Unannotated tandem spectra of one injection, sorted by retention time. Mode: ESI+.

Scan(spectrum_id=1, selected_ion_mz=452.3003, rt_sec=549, ms2=[(98.983, 4.2), (155.005, 14.5), (198.046, 3.1), (280.291, 100.0), (281.295, 19.2), (282.270, 4.6), (282.299, 3.1), (298.302, 20.3), (299.306, 10.4), (300.309, 4.7), (378.265, 11.2), (434.291, 7.3), (452.301, 15.9)])

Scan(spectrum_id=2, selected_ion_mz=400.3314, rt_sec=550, ms2=[(95.083, 2.4), (109.098, 3.0), (115.960, 4.5), (117.956, 3.4), (129.074, 2.3), (144.098, 17.5), (159.966, 4.0), (221.220, 2.5), (239.231, 13.0), (257.242, 2.8), (335.945, 2.2), (341.259, 31.7), (342.259, 4.3), (400.331, 100.0)])

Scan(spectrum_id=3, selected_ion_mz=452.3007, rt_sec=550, ms2=[(155.006, 10.0), (280.291, 100.0), (281.296, 32.4), (282.295, 3.4), (298.302, 39.4), (299.306, 4.3), (378.267, 8.7), (434.294, 5.6), (452.302, 12.7)])

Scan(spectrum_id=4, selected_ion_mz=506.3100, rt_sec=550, ms2=[(104.105, 54.9), (124.996, 24.4), (161.128, 7.6), (166.059, 8.4), (181.020, 24.2), (184.067, 100.0), (185.076, 9.7), (194.998, 15.6), (240.096, 7.8), (313.257, 11.0), (334.301, 8.4), (337.265, 12.0), (365.297, 25.5), (366.297, 12.8)])

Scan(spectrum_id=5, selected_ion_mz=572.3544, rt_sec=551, ms2=[(104.105, 22.6), (105.107, 8.7), (146.976, 13.1), (184.068, 100.0), (185.071, 7.6), (186.072, 6.9), (242.196, 5.7), (258.112, 6.2), (313.267, 18.2), (341.293, 13.1), (389.290, 9.8), (511.264, 27.9), (554.354, 6.7), (572.353, 17.5)])

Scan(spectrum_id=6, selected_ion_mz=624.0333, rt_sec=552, ms2=[(393.970, 4.2), (475.993, 3.6), (477.989, 4.5), (540.005, 12.9), (558.013, 4.4), (622.029, 100.0)])

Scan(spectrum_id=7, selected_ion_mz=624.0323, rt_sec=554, ms2=[(393.968, 3.3), (475.992, 3.6), (477.988, 6.4), (540.005, 11.7), (558.015, 3.9), (622.029, 100.0)])

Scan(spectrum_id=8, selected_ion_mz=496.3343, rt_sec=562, ms2=[(104.108, 37.5), (105.109, 5.5), (125.000, 7.4), (159.982, 5.5), (166.064, 5.4), (169.025, 5.2), (181.024, 6.3), (184.072, 100.0), (185.076, 14.7), (313.270, 8.3), (337.269, 6.5), (461.198, 5.9), (478.329, 6.4), (496.336, 18.8)])

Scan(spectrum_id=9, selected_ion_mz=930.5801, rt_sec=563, ms2=[(120.086, 4.4), (155.009, 6.0), (216.063, 4.2), (310.311, 11.6), (341.304, 100.0), (342.306, 25.8), (421.271, 7.0), (422.280, 3.6), (464.312, 28.1), (465.317, 5.2), (466.319, 3.4), (482.322, 67.6), (483.326, 15.3), (484.330, 3.9)])

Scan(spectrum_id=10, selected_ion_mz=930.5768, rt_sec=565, ms2=[(120.079, 4.9), (213.088, 3.7), (216.061, 9.4), (267.267, 3.6), (310.307, 7.9), (341.302, 100.0), (342.305, 22.9), (421.269, 15.1), (464.309, 26.8), (465.315, 4.9), (482.320, 65.1), (483.322, 22.8), (484.324, 5.2), (524.370, 4.4)])

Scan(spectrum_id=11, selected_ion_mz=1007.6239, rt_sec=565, ms2=[(104.107, 11.5), (184.073, 28.5), (310.307, 3.4), (341.302, 44.0), (342.305, 12.1), (421.269, 4.0), (464.309, 10.5), (482.322, 39.4), (483.323, 15.5), (484.326, 3.3), (506.357, 4.5), (524.367, 100.0), (525.370, 29.0), (526.372, 8.5)])

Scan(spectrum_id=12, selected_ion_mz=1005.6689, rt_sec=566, ms2=[(104.106, 10.2), (184.070, 26.1), (341.299, 21.6), (342.300, 3.4), (464.305, 5.0), (482.315, 14.5), (483.318, 3.1), (506.352, 5.7), (524.362, 100.0), (525.365, 27.0), (526.367, 4.9)])

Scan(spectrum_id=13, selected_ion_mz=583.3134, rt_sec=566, ms2=[(98.983, 25.5), (155.008, 100.0), (184.068, 58.7), (195.942, 19.9), (213.953, 19.1), (215.907, 15.1), (258.107, 15.8), (267.263, 13.1), (271.969, 15.4), (341.298, 69.4), (342.307, 25.4), (524.358, 26.1), (540.218, 13.0), (558.024, 13.3)])

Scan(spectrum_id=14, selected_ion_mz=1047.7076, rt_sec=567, ms2=[(104.104, 10.3), (184.069, 21.5), (506.347, 5.4), (524.358, 100.0), (525.361, 27.0), (526.362, 4.4), (1047.708, 12.0)])

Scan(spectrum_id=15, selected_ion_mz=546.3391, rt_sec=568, ms2=[(104.105, 28.3), (146.978, 21.0), (184.068, 5.9), (341.295, 18.0), (342.300, 4.8), (443.243, 3.5), (461.253, 3.4), (477.215, 3.6), (487.266, 100.0), (488.270, 28.5), (489.271, 4.9), (506.344, 3.5), (546.338, 17.5)])

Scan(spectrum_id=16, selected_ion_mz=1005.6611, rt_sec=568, ms2=[(104.104, 11.4), (184.069, 19.6), (341.294, 9.7), (482.312, 8.2), (506.346, 5.0), (524.356, 100.0), (525.360, 33.2), (526.364, 4.7)])

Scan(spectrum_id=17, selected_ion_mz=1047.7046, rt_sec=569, ms2=[(104.104, 9.8), (184.068, 22.5), (506.344, 4.5), (524.357, 100.0), (525.359, 26.2), (526.361, 4.1), (1047.704, 10.6)])

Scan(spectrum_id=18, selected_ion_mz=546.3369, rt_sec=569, ms2=[(104.104, 26.5), (146.978, 18.6), (184.067, 5.6), (341.294, 19.9), (342.300, 3.3), (461.247, 3.1), (477.214, 3.9), (487.266, 100.0), (488.268, 19.9), (489.271, 5.8), (506.348, 3.9), (546.336, 16.3)])

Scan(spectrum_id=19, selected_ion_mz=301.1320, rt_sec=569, ms2=[(104.104, 32.5), (112.989, 19.5), (118.915, 23.2), (136.926, 62.5), (154.936, 26.6), (162.942, 27.4), (172.947, 23.4), (180.952, 26.4), (184.068, 100.0), (192.951, 22.7), (198.959, 27.0), (210.963, 23.4), (216.974, 24.2), (228.969, 17.0)])

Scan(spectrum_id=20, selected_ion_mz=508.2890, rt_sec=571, ms2=[(104.107, 36.1), (150.940, 36.1), (155.004, 83.3), (155.063, 37.3), (168.953, 85.0), (178.000, 34.8), (184.068, 92.8), (224.973, 36.5), (262.150, 44.6), (313.262, 36.5), (339.275, 52.8), (367.310, 100.0), (421.213, 43.8), (431.181, 58.4)])

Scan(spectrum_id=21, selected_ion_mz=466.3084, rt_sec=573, ms2=[(155.002, 8.9), (169.014, 5.4), (184.061, 3.9), (294.302, 100.0), (295.306, 15.0), (312.313, 18.6), (313.263, 5.5), (313.318, 6.7), (337.258, 5.9), (392.279, 5.0), (448.299, 6.5), (463.283, 7.0), (464.287, 7.9), (466.310, 14.7)])

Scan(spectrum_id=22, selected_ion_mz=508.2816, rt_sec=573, ms2=[(104.099, 19.6), (121.098, 23.1), (150.939, 43.1), (168.950, 18.7), (184.065, 52.5), (206.967, 25.5), (224.971, 18.7), (271.926, 23.1), (275.264, 22.2), (339.272, 47.2), (347.073, 18.2), (367.303, 100.0), (368.307, 64.8), (431.161, 18.5)])

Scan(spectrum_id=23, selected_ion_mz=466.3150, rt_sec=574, ms2=[(98.981, 3.7), (155.006, 10.5), (169.020, 4.5), (294.306, 100.0), (295.310, 25.3), (312.316, 30.9), (313.263, 5.8), (313.320, 5.9), (392.283, 12.4), (448.304, 12.7), (449.310, 4.3), (463.290, 3.8), (464.287, 6.8), (466.316, 12.9)])

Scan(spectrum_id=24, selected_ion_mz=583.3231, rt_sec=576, ms2=[(154.964, 15.2), (155.011, 100.0), (156.010, 15.5), (249.264, 15.2), (259.941, 15.2), (267.265, 21.5), (329.003, 16.6), (338.937, 15.2), (341.302, 24.9), (342.309, 33.6), (398.895, 15.2), (421.274, 22.4), (455.975, 23.3), (558.008, 18.4)])

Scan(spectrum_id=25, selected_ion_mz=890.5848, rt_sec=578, ms2=[(142.025, 3.1), (155.009, 4.6), (294.315, 28.6), (295.317, 6.3), (312.325, 17.4), (313.328, 3.3), (392.291, 5.0), (448.318, 11.5), (449.320, 5.0), (466.329, 100.0), (467.331, 23.5), (468.335, 3.8)])

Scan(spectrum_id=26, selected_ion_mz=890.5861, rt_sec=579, ms2=[(142.025, 3.7), (155.011, 7.0), (294.314, 24.8), (295.319, 4.6), (312.327, 16.4), (313.328, 4.2), (392.293, 3.8), (423.281, 4.4), (448.317, 12.7), (449.320, 3.9), (466.328, 100.0), (467.332, 28.5), (468.331, 4.6), (887.467, 3.4)])

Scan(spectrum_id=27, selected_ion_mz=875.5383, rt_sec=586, ms2=[(113.000, 12.5), (136.075, 5.6), (169.026, 100.0), (187.037, 12.4), (313.273, 63.8), (314.276, 14.8), (339.287, 60.1), (340.293, 10.3), (341.297, 8.6), (407.254, 19.7), (433.271, 18.0), (434.275, 9.1), (447.248, 5.9), (448.248, 6.3)])

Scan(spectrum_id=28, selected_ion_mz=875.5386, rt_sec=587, ms2=[(112.998, 14.5), (169.025, 100.0), (170.029, 13.3), (187.036, 18.9), (313.273, 39.6), (314.275, 10.6), (339.288, 71.4), (340.291, 16.7), (407.254, 31.0), (408.255, 5.2), (433.270, 14.2), (434.275, 6.9), (447.247, 6.0), (448.250, 8.0)])

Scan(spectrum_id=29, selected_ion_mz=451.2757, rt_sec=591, ms2=[(95.085, 3.6), (109.100, 5.7), (112.999, 68.7), (121.100, 5.1), (135.115, 6.6), (149.131, 4.7), (169.024, 100.0), (170.028, 3.8), (187.034, 9.0), (247.239, 3.5), (265.250, 5.4), (339.286, 95.2), (340.289, 19.9), (341.291, 3.3)])

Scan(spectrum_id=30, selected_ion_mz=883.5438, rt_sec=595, ms2=[(112.998, 9.3), (136.079, 6.0), (169.026, 100.0), (187.033, 6.3), (265.255, 6.9), (339.288, 16.5), (433.269, 21.9), (435.267, 7.6), (437.201, 6.5), (457.263, 6.4), (473.261, 36.2), (474.264, 14.0), (668.353, 6.8), (883.531, 6.1)])

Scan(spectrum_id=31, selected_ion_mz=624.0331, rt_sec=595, ms2=[(393.970, 3.7), (475.993, 4.3), (477.988, 5.9), (540.005, 15.9), (558.017, 4.4), (622.030, 100.0)])

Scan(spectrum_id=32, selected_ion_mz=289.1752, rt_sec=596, ms2=[(93.058, 3.7), (106.066, 4.8), (167.078, 6.3), (180.083, 5.5), (181.088, 3.3), (182.099, 6.3), (183.106, 13.8), (184.110, 3.9), (197.111, 26.7), (198.119, 100.0), (199.121, 12.4), (289.172, 14.8)])

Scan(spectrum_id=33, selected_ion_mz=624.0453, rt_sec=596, ms2=[(455.998, 3.3), (476.004, 3.3), (477.997, 4.5), (540.018, 11.9), (558.028, 4.0), (622.043, 100.0)])

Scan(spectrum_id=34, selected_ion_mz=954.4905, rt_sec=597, ms2=[(295.921, 29.7), (333.939, 29.0), (339.296, 100.0), (340.301, 24.7), (349.947, 25.2), (351.949, 63.6), (352.954, 22.1), (489.200, 22.9), (504.210, 29.4), (505.208, 43.6), (507.208, 50.6), (508.212, 24.0), (599.198, 27.7), (616.199, 31.6)])

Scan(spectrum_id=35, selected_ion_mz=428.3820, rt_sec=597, ms2=[(113.003, 12.2), (114.005, 2.7), (127.155, 2.5), (144.106, 18.6), (145.123, 2.7), (169.029, 12.6), (187.038, 5.2), (267.278, 9.1), (313.282, 7.2), (314.283, 7.6), (369.306, 16.1), (370.312, 3.2), (371.311, 2.6), (428.381, 100.0)])

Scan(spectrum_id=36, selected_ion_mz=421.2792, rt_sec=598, ms2=[(111.084, 19.7), (113.002, 80.9), (125.068, 14.2), (135.122, 24.3), (147.018, 12.7), (149.134, 18.1), (152.091, 13.0), (155.015, 34.6), (169.029, 100.0), (187.062, 13.2), (218.878, 12.7), (262.083, 14.4), (265.256, 16.7), (313.286, 17.7)])

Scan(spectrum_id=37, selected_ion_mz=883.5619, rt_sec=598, ms2=[(94.998, 7.8), (129.107, 7.4), (159.094, 10.7), (169.029, 100.0), (184.076, 8.9), (339.298, 12.5), (340.296, 9.6), (364.189, 7.8), (433.282, 37.1), (434.280, 9.3), (473.274, 60.5), (474.276, 15.1), (612.257, 8.0), (844.632, 6.7)])

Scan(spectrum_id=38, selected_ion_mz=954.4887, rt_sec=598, ms2=[(120.086, 27.0), (333.939, 47.7), (334.948, 28.5), (339.298, 89.9), (351.947, 93.4), (489.202, 30.6), (504.203, 47.7), (505.215, 27.4), (507.213, 100.0), (599.192, 30.6), (616.204, 67.3), (672.222, 27.6), (673.236, 28.0), (936.472, 34.4)])

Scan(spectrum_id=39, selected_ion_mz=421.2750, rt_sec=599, ms2=[(98.985, 45.0), (109.104, 14.6), (113.001, 57.0), (118.091, 15.6), (119.958, 14.0), (125.002, 14.0), (136.926, 15.0), (147.094, 13.6), (155.011, 58.8), (169.028, 100.0), (169.056, 13.4), (268.093, 14.4), (297.157, 15.0), (313.275, 18.2)])

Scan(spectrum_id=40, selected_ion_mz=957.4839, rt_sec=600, ms2=[(169.030, 31.3), (333.932, 30.2), (334.944, 29.9), (339.292, 80.6), (351.945, 62.1), (489.194, 47.6), (504.193, 31.8), (505.205, 28.9), (507.208, 100.0), (508.209, 29.5), (509.203, 58.4), (599.188, 27.1), (673.223, 26.8), (957.484, 39.5)])

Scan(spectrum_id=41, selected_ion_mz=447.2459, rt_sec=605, ms2=[(109.098, 21.7), (113.000, 48.0), (134.981, 8.1), (135.115, 9.4), (149.129, 8.8), (169.026, 74.8), (187.034, 15.2), (247.238, 10.4), (265.256, 15.1), (313.271, 21.3), (314.273, 10.1), (339.288, 100.0), (340.294, 8.2), (447.246, 23.6)])

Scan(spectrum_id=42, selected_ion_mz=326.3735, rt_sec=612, ms2=[(119.084, 6.5), (121.097, 8.6), (135.119, 5.4), (150.024, 5.2), (156.916, 5.3), (184.201, 5.3), (186.220, 27.5), (187.220, 9.4), (225.016, 5.2), (239.005, 5.6), (260.013, 5.2), (309.271, 6.0), (324.866, 5.7), (326.374, 100.0)])

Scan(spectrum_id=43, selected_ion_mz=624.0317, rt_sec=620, ms2=[(393.970, 3.4), (477.988, 6.7), (540.006, 13.2), (558.015, 4.3), (622.029, 100.0)])

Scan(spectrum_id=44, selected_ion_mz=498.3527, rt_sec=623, ms2=[(109.105, 14.0), (124.998, 10.5), (156.964, 30.0), (169.026, 36.5), (184.073, 29.2), (198.049, 11.1), (198.973, 11.9), (322.346, 13.5), (323.348, 34.0), (339.291, 15.3), (341.304, 100.0), (342.306, 26.8), (465.237, 37.0), (496.345, 15.6)])

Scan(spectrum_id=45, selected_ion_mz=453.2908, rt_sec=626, ms2=[(109.099, 4.6), (112.999, 54.2), (169.024, 100.0), (170.028, 4.4), (187.034, 8.0), (339.283, 8.9), (341.301, 87.5), (342.304, 19.2)])

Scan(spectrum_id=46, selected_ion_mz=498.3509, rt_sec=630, ms2=[(104.105, 8.9), (113.000, 31.2), (156.960, 22.8), (169.025, 65.2), (170.029, 15.2), (184.072, 38.5), (187.037, 10.3), (339.282, 13.5), (340.291, 9.5), (341.302, 100.0), (342.306, 19.2), (435.280, 9.3), (465.234, 17.6), (466.239, 8.6)])

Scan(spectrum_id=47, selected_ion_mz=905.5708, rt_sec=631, ms2=[(112.998, 10.6), (169.023, 100.0), (170.026, 4.5), (187.034, 9.7), (339.282, 6.4), (341.298, 99.0), (342.302, 21.1), (435.279, 33.3), (436.281, 6.4), (475.269, 3.9)])

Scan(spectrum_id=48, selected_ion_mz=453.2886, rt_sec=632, ms2=[(112.998, 65.1), (169.023, 100.0), (170.026, 4.3), (187.033, 7.5), (285.273, 3.9), (339.284, 7.1), (341.299, 97.7), (342.302, 15.8)])

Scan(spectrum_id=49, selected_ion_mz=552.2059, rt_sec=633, ms2=[(169.025, 18.3), (184.928, 22.4), (185.936, 17.5), (202.938, 15.6), (210.932, 16.2), (211.914, 43.6), (212.920, 19.9), (227.943, 26.8), (229.924, 55.5), (239.945, 29.1), (247.931, 26.5), (254.931, 13.6), (285.949, 100.0), (369.328, 22.0)])

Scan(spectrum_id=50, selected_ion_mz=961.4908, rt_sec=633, ms2=[(295.907, 13.9), (333.925, 20.6), (334.934, 13.2), (341.301, 100.0), (342.303, 27.1), (351.935, 32.4), (392.958, 19.2), (509.210, 23.8), (601.190, 13.6), (603.189, 15.4), (618.191, 13.8), (659.215, 17.9), (661.216, 13.2), (961.501, 21.3)])

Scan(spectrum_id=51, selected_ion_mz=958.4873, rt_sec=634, ms2=[(313.916, 20.6), (333.926, 28.4), (334.933, 30.7), (336.933, 20.2), (339.282, 20.0), (341.300, 100.0), (342.302, 47.8), (351.934, 57.5), (601.188, 21.7), (603.186, 28.8), (618.195, 46.2), (674.218, 26.8), (940.480, 20.7), (941.470, 20.7)])

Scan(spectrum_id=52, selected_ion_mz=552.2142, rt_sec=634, ms2=[(155.008, 12.2), (209.936, 20.6), (211.916, 44.4), (212.925, 25.0), (227.945, 13.1), (229.928, 45.3), (230.933, 22.7), (239.948, 16.4), (244.948, 11.0), (247.936, 28.2), (255.944, 13.0), (257.959, 19.9), (285.953, 100.0), (286.956, 12.6)])

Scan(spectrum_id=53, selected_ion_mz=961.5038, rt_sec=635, ms2=[(242.955, 18.2), (333.929, 16.5), (341.303, 100.0), (342.304, 22.6), (351.940, 34.2), (352.943, 16.9), (354.948, 13.5), (392.960, 15.6), (509.214, 18.0), (601.199, 17.2), (659.222, 14.5), (677.232, 20.0), (940.494, 13.7), (961.504, 17.2)])

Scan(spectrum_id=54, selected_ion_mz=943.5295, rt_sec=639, ms2=[(129.100, 22.7), (169.024, 28.5), (341.305, 85.0), (342.302, 23.3), (491.247, 62.7), (495.238, 20.3), (509.254, 23.3), (571.209, 22.9), (603.232, 58.0), (893.497, 23.5), (925.524, 32.7), (926.513, 43.4), (941.511, 23.3), (943.537, 100.0)])

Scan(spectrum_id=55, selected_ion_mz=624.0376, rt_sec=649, ms2=[(393.972, 4.0), (477.991, 4.9), (540.009, 14.1), (558.019, 4.6), (622.034, 100.0)])

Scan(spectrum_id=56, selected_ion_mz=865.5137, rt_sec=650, ms2=[(169.026, 24.3), (239.948, 28.2), (242.961, 42.6), (260.968, 23.6), (324.999, 28.4), (336.180, 26.8), (340.296, 25.0), (413.218, 49.9), (491.208, 26.0), (507.213, 34.5), (509.220, 100.0), (510.227, 39.0), (511.215, 23.2), (527.230, 40.0)])

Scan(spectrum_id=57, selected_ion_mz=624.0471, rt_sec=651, ms2=[(476.003, 3.2), (478.001, 5.0), (540.018, 11.5), (558.030, 3.1), (622.044, 100.0)])

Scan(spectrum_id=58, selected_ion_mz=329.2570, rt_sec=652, ms2=[(105.073, 88.2), (117.073, 70.0), (119.089, 79.3), (131.090, 100.0), (133.105, 96.7), (145.105, 91.0), (147.121, 85.0), (159.121, 79.7), (161.137, 54.6), (171.121, 52.8), (173.137, 78.0), (175.153, 52.3), (187.153, 49.4), (329.257, 88.3)])

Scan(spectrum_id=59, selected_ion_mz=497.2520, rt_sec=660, ms2=[(112.998, 20.3), (124.934, 26.8), (156.960, 61.5), (157.966, 7.9), (169.023, 54.0), (184.069, 20.7), (185.074, 9.2), (187.031, 9.1), (212.988, 8.4), (341.298, 39.8), (342.303, 21.3), (465.224, 84.1), (466.225, 27.0), (497.251, 100.0)])

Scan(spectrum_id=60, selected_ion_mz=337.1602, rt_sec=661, ms2=[(140.980, 52.8), (142.994, 51.8), (151.003, 58.4), (153.018, 50.4), (165.017, 45.1), (168.978, 49.2), (170.991, 89.8), (174.986, 62.2), (184.981, 100.0), (185.008, 83.4), (189.003, 76.0), (193.048, 40.4), (198.996, 49.7), (199.022, 47.3)])

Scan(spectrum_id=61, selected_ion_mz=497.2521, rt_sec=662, ms2=[(112.997, 31.1), (124.934, 13.4), (156.960, 40.1), (169.023, 38.6), (183.990, 9.3), (184.069, 40.2), (212.985, 9.3), (341.296, 42.2), (342.298, 14.1), (367.309, 11.1), (465.178, 9.0), (465.226, 60.5), (466.228, 24.9), (497.252, 100.0)])

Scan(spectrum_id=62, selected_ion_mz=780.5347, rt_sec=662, ms2=[(146.979, 66.0), (184.069, 100.0), (465.225, 12.9), (497.251, 82.1), (498.255, 28.6), (499.251, 12.2), (575.496, 23.5), (577.507, 8.2), (597.471, 56.4), (598.476, 21.6), (721.462, 43.1), (722.470, 15.1), (723.474, 10.9), (780.532, 58.8)])

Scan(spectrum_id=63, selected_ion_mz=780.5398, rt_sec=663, ms2=[(146.979, 88.9), (184.070, 100.0), (465.230, 18.2), (466.229, 12.7), (479.244, 12.2), (497.254, 92.2), (498.257, 34.0), (575.497, 24.9), (576.490, 17.4), (597.476, 78.2), (598.479, 37.9), (721.465, 58.9), (722.468, 22.5), (780.538, 70.6)])

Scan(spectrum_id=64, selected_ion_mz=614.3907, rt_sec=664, ms2=[(155.985, 7.4), (251.063, 8.5), (263.074, 8.0), (269.085, 7.7), (275.069, 8.2), (277.083, 20.0), (278.088, 22.6), (295.093, 20.5), (296.100, 7.2), (332.139, 9.4), (334.153, 100.0), (335.159, 32.2), (336.163, 7.3), (337.158, 14.5)])

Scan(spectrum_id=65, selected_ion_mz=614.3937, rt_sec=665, ms2=[(237.054, 20.2), (238.063, 22.4), (256.076, 21.8), (263.070, 18.2), (275.071, 31.0), (277.087, 25.6), (278.092, 38.2), (295.098, 43.2), (316.144, 17.0), (332.140, 26.5), (334.158, 90.7), (335.162, 100.0), (336.160, 18.7), (337.161, 21.4)])

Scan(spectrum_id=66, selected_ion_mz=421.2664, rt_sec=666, ms2=[(49.065, 9.6), (98.984, 50.5), (112.998, 15.8), (155.010, 100.0), (155.983, 8.9), (156.013, 12.3), (158.007, 9.4), (169.023, 19.3), (185.009, 11.1), (186.994, 8.6), (229.029, 8.6), (278.094, 10.1), (309.108, 10.0), (337.171, 10.8)])

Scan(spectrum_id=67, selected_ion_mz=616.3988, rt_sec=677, ms2=[(109.100, 39.6), (123.112, 22.5), (187.149, 22.1), (210.025, 21.3), (236.041, 23.8), (250.056, 27.5), (275.062, 22.8), (281.079, 32.4), (303.092, 30.4), (307.256, 45.8), (308.261, 24.3), (358.147, 56.2), (360.166, 100.0), (361.169, 81.7)])

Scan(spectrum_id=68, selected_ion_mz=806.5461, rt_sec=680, ms2=[(146.978, 42.1), (184.069, 14.4), (465.221, 18.1), (481.255, 17.9), (497.249, 100.0), (498.253, 32.6), (499.256, 6.1), (601.502, 10.9), (623.484, 21.6), (624.487, 13.9), (625.492, 6.6), (747.473, 17.2), (748.471, 10.4), (806.551, 22.4)])

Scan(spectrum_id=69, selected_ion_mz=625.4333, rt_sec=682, ms2=[(415.971, 3.2), (455.984, 4.5), (477.986, 6.0), (540.001, 14.7), (541.006, 4.5), (558.013, 3.6), (622.027, 100.0), (623.028, 38.5)])

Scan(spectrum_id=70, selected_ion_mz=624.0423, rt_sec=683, ms2=[(393.977, 3.9), (476.000, 3.3), (477.996, 5.6), (540.013, 13.1), (558.022, 4.5), (622.038, 100.0)])

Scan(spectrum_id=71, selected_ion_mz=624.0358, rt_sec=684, ms2=[(393.971, 4.3), (415.973, 3.3), (475.994, 3.2), (477.990, 5.7), (540.008, 13.9), (558.018, 3.9), (622.032, 100.0), (624.036, 3.8)])

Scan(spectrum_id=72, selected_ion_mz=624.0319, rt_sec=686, ms2=[(393.969, 3.5), (455.988, 3.6), (475.994, 3.6), (477.989, 5.1), (540.004, 15.0), (558.014, 3.9), (622.029, 100.0)])

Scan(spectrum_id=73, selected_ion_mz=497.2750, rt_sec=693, ms2=[(113.002, 11.8), (124.940, 11.2), (156.968, 61.6), (169.030, 11.4), (170.037, 7.1), (184.076, 18.6), (187.046, 5.5), (212.994, 11.0), (329.242, 5.5), (341.311, 14.2), (441.224, 8.6), (465.242, 56.4), (466.254, 8.7), (497.274, 100.0)])

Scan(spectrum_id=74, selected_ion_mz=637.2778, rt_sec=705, ms2=[(260.979, 5.6), (337.010, 32.4), (339.011, 5.4), (393.069, 51.9), (394.072, 14.9), (469.104, 14.4), (470.100, 5.3), (497.232, 6.8), (525.159, 54.7), (526.158, 14.6), (581.219, 100.0), (582.220, 38.5), (583.226, 6.8), (637.277, 36.6)])

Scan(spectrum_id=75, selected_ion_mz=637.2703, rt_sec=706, ms2=[(147.109, 16.3), (239.035, 9.6), (295.093, 6.7), (337.006, 39.2), (338.010, 9.3), (393.064, 45.6), (394.067, 7.4), (469.091, 11.7), (525.151, 48.4), (526.156, 16.0), (581.210, 100.0), (582.214, 37.9), (583.214, 9.9), (637.271, 43.1)])

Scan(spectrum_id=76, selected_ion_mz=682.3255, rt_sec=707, ms2=[(241.034, 11.6), (338.005, 10.8), (393.063, 18.2), (469.087, 9.7), (525.150, 22.5), (526.153, 10.3), (527.153, 12.7), (581.209, 100.0), (582.214, 65.5), (583.215, 20.5), (637.271, 63.0), (638.272, 42.9), (639.275, 13.0), (682.323, 14.2)])

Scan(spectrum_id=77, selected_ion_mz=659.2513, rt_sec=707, ms2=[(124.078, 6.1), (139.070, 4.8), (142.001, 4.6), (151.076, 5.4), (325.285, 4.7), (344.147, 4.7), (391.141, 5.0), (508.736, 5.8), (578.171, 4.9), (583.203, 4.8), (616.149, 5.3), (617.000, 5.3), (617.144, 5.3), (659.252, 100.0)])

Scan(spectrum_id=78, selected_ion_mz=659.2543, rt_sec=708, ms2=[(120.073, 8.1), (169.993, 7.2), (187.041, 6.9), (212.044, 7.3), (239.002, 6.9), (324.149, 7.4), (327.161, 7.6), (363.191, 7.6), (366.195, 7.2), (391.146, 7.2), (476.536, 7.0), (616.140, 7.2), (626.316, 7.7), (659.255, 100.0)])

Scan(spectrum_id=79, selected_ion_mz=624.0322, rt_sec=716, ms2=[(393.969, 3.3), (455.986, 3.1), (475.993, 3.3), (477.989, 5.2), (540.006, 12.3), (558.015, 4.9), (622.029, 100.0)])

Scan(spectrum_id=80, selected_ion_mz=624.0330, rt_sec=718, ms2=[(393.971, 3.8), (455.986, 3.8), (475.994, 3.2), (477.988, 4.5), (540.005, 14.1), (558.015, 5.7), (622.029, 100.0), (624.032, 3.4)])

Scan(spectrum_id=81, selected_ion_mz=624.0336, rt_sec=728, ms2=[(393.970, 4.3), (475.991, 3.2), (477.988, 5.2), (540.005, 12.9), (558.014, 5.6), (622.029, 100.0)])

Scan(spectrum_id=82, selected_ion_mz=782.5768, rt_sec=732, ms2=[(146.984, 100.0), (184.075, 77.2), (467.260, 5.4), (577.525, 30.4), (578.526, 9.8), (597.494, 9.8), (599.507, 49.3), (600.510, 23.5), (601.515, 7.2), (723.502, 45.3), (724.504, 20.6), (725.507, 8.8), (780.564, 7.9), (782.576, 78.6)])

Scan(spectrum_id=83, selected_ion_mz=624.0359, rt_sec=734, ms2=[(393.971, 3.8), (475.992, 3.9), (477.990, 5.6), (540.006, 13.5), (558.016, 4.7), (622.029, 100.0)])

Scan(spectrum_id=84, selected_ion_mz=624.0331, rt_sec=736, ms2=[(393.971, 3.7), (455.987, 3.2), (475.992, 3.3), (477.989, 4.9), (540.006, 13.2), (558.018, 3.4), (622.029, 100.0), (624.032, 3.7)])

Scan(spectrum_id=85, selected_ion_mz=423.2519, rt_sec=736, ms2=[(155.010, 29.7), (158.993, 30.4), (167.035, 23.6), (170.996, 22.0), (173.010, 54.2), (174.989, 100.0), (176.985, 26.6), (177.005, 36.5), (181.051, 23.3), (184.986, 26.5), (185.008, 34.6), (189.004, 26.6), (341.198, 28.4), (359.211, 22.0)])

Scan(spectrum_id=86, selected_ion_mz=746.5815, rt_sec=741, ms2=[(127.116, 4.1), (151.155, 4.3), (168.073, 3.9), (184.076, 100.0), (185.075, 11.9), (265.255, 5.0), (266.280, 4.3), (339.292, 4.1), (488.749, 5.3), (576.829, 4.0), (603.534, 6.1), (605.558, 21.7), (606.558, 14.6), (607.561, 6.1)])

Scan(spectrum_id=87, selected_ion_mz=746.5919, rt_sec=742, ms2=[(121.108, 6.9), (129.107, 4.7), (168.074, 5.7), (184.079, 100.0), (185.084, 6.0), (267.277, 4.8), (280.174, 4.4), (282.197, 4.3), (308.300, 5.5), (337.282, 5.7), (605.566, 30.6), (606.576, 18.6), (654.652, 4.4), (746.586, 4.5)])

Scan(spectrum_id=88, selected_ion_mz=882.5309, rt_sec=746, ms2=[(125.972, 10.9), (197.135, 11.7), (286.952, 10.5), (304.000, 18.1), (305.149, 13.4), (305.994, 100.0), (306.059, 13.3), (306.992, 29.2), (399.241, 11.7), (459.300, 10.9), (520.301, 12.5), (542.631, 11.3), (667.416, 18.5), (882.529, 29.1)])

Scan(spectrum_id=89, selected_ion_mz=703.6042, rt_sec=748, ms2=[(104.059, 7.5), (144.053, 6.6), (184.082, 100.0), (185.080, 8.0), (189.013, 5.6), (250.263, 17.0), (273.191, 6.3), (280.005, 5.8), (284.081, 6.0), (302.275, 5.8), (523.510, 7.6), (563.553, 6.2), (565.565, 6.1), (602.806, 5.7)])

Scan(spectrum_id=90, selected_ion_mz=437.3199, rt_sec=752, ms2=[(100.963, 12.0), (109.069, 13.1), (111.140, 12.2), (113.004, 68.5), (141.010, 11.7), (141.963, 16.7), (149.084, 14.4), (160.990, 13.5), (169.032, 100.0), (170.011, 19.6), (173.929, 12.2), (191.192, 12.2), (219.030, 11.9), (261.265, 12.0)])

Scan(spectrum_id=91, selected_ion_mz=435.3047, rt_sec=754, ms2=[(109.040, 11.2), (113.004, 33.3), (155.016, 11.2), (169.033, 100.0), (171.008, 12.6), (173.031, 13.3), (174.998, 11.4), (184.080, 16.0), (184.897, 17.6), (196.076, 11.4), (201.019, 12.4), (209.090, 11.7), (240.286, 11.2), (351.185, 11.6)])

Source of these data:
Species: Homo sapiens
Mass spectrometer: maXis
Preparation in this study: 2013 protocol into aqueous and organic fractions; UPLC-QTOF MS on a maXis instrument.
Material: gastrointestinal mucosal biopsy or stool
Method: aqueous extract, maXis
Data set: Human dataset
